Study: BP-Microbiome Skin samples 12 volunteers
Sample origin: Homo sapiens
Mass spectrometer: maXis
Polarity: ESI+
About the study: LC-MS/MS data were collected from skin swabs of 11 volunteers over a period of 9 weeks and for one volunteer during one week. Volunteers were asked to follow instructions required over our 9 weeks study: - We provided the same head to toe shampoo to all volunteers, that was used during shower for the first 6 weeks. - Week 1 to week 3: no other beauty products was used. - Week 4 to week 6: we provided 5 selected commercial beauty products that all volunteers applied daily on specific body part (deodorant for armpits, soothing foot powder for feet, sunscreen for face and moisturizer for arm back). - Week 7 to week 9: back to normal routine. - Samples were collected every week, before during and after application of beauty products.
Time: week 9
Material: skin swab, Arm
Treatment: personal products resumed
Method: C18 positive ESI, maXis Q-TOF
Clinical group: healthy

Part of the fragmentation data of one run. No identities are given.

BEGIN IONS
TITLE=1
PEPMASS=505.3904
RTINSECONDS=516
497.3789 999
133.0850 902
496.8739 730
362.7213 673
499.8553 589
89.0607 576
362.2245 545
276.1522 457
177.1136 451
102.0669 410
END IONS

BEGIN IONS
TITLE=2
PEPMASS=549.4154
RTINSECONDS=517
540.8995 999
133.0860 871
541.4051 573
549.4182 395
210.1199 377
243.1486 377
177.1134 336
89.0571 318
239.1486 314
542.4064 302
END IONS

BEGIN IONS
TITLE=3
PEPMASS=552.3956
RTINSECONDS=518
133.0833 999
552.3894 771
543.3766 683
550.4236 654
239.1548 543
356.7955 521
415.7689 521
418.2452 500
525.2465 492
356.2940 485
END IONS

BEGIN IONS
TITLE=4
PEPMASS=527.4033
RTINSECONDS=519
133.0867 999
519.3833 768
518.8885 712
221.1380 693
89.0580 668
521.3749 624
395.2283 618
527.4005 606
519.8811 580
195.1333 531
END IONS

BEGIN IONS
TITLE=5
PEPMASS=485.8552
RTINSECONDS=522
351.2003 999
83.0860 718
362.2195 543
212.1372 483
183.2163 449
340.2045 442
169.1084 429
351.6914 429
133.0883 409
361.1987 402
END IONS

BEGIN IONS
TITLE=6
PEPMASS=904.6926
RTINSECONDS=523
133.0843 999
904.6896 993
177.1076 651
89.0758 461
115.0767 449
221.1388 424
134.0897 405
865.5814 398
815.5710 373
887.6854 373
END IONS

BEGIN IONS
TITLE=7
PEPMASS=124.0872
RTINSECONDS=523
124.0871 999
123.0914 266
123.9619 173
124.0371 135
END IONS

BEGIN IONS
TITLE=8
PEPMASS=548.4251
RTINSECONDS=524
173.1531 999
115.1123 758
185.1371 391
231.1964 308
117.0896 290
175.1335 262
539.9197 252
548.4307 246
269.7208 244
243.1724 234
END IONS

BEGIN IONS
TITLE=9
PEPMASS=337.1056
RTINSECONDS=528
337.1054 999
102.0820 468
101.0603 436
298.1214 389
167.9317 363
300.8013 310
298.8358 258
167.1752 247
319.2810 221
325.8503 210
END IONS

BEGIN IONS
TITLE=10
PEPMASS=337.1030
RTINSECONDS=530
337.1049 999
267.1003 509
83.0843 398
102.0801 380
226.2170 319
270.9740 319
268.1084 306
89.0646 300
157.1442 264
200.9748 257
END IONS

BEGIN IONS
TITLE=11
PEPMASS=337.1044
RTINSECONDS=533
337.1051 999
319.2951 652
208.9172 565
184.8857 539
321.3124 460
169.1937 443
200.8587 434
200.8845 426
226.8422 417
335.1779 417
END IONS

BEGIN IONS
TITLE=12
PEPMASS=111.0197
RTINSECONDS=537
108.5153 999
109.5178 727
END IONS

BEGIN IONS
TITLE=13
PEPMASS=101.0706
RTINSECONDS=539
101.0701 999
86.1803 589
END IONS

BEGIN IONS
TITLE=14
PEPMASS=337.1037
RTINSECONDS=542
337.1057 999
80.9508 457
209.0838 410
95.0839 390
101.0562 370
277.1772 370
321.1341 284
162.9051 271
184.8871 265
226.9499 265
END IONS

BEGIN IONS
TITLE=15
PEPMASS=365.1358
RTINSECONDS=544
365.1384 999
184.8866 462
250.8789 414
226.9468 322
350.2993 301
113.1337 274
347.3105 269
82.9520 252
252.8730 252
228.1975 247
END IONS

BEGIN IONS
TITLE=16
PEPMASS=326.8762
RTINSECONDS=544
158.9659 999
279.8993 480
284.9088 464
162.9153 344
90.9757 322
208.0819 322
265.8864 311
271.9662 300
264.8242 284
107.9651 268
END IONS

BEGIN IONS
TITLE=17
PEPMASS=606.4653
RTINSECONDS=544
173.1565 999
269.7214 934
233.1741 636
604.5383 630
600.9444 619
115.1109 547
298.3205 470
255.2366 422
599.4687 416
243.1743 410
END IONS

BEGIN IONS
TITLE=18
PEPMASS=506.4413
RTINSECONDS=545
171.1377 999
506.4419 441
385.7949 172
406.7950 143
184.8817 133
132.9873 123
365.1462 116
491.4431 112
158.9710 106
172.1440 106
END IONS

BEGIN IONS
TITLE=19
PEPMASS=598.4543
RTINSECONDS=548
115.1114 999
173.1533 890
231.1949 361
232.1847 344
406.2617 327
203.1590 306
135.1091 294
226.9548 285
307.2551 285
241.1973 281
END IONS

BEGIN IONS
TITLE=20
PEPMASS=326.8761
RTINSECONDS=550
158.9636 999
90.9753 912
214.0167 868
158.9812 597
309.2169 575
325.3124 575
268.2593 565
243.9470 554
325.2372 543
160.9120 521
END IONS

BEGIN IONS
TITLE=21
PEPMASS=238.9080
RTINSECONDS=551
90.9741 999
137.1038 282
182.0827 234
END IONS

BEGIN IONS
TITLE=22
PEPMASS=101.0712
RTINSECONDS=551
101.0707 999
99.4263 862
END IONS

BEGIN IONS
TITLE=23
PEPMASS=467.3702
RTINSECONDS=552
467.3693 999
184.8887 437
370.8172 321
93.0672 307
465.3636 288
239.1479 256
422.8566 256
252.8795 242
452.3827 242
109.1043 232
END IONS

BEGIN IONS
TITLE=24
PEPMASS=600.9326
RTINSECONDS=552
115.1106 999
338.7581 679
315.1883 656
193.0647 601
173.1564 578
342.7819 554
295.1021 546
132.9827 539
233.1797 523
214.1564 515
END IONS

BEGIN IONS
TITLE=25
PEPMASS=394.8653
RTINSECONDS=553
158.9642 999
322.2456 735
164.9491 586
303.2336 561
195.1529 520
152.1114 479
227.9576 462
378.3465 446
228.8950 438
377.3325 438
END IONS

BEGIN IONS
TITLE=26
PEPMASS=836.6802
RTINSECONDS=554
836.6804 999
281.2448 403
574.7502 260
228.2005 244
253.2777 232
415.2504 232
502.9813 232
85.1022 228
115.0725 228
133.0905 228
END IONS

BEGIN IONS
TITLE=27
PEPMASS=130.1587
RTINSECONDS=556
130.1592 999
111.0165 151
END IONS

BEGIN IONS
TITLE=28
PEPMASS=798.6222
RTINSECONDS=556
171.1351 999
177.1060 535
356.7841 500
471.8763 457
380.7586 436
797.0949 436
649.3970 429
200.1721 422
796.9050 422
117.0921 408
END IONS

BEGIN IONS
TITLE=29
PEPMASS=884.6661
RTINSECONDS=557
227.1990 999
228.2002 328
884.6593 240
255.2300 130
694.4485 116
283.2600 114
408.9908 112
616.7183 112
549.7170 108
271.2222 102
END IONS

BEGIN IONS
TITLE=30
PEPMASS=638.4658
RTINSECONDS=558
115.1112 999
173.1535 951
117.0918 757
269.7187 417
638.4576 417
231.1931 378
272.1961 375
635.4904 333
233.1719 327
283.2671 304
END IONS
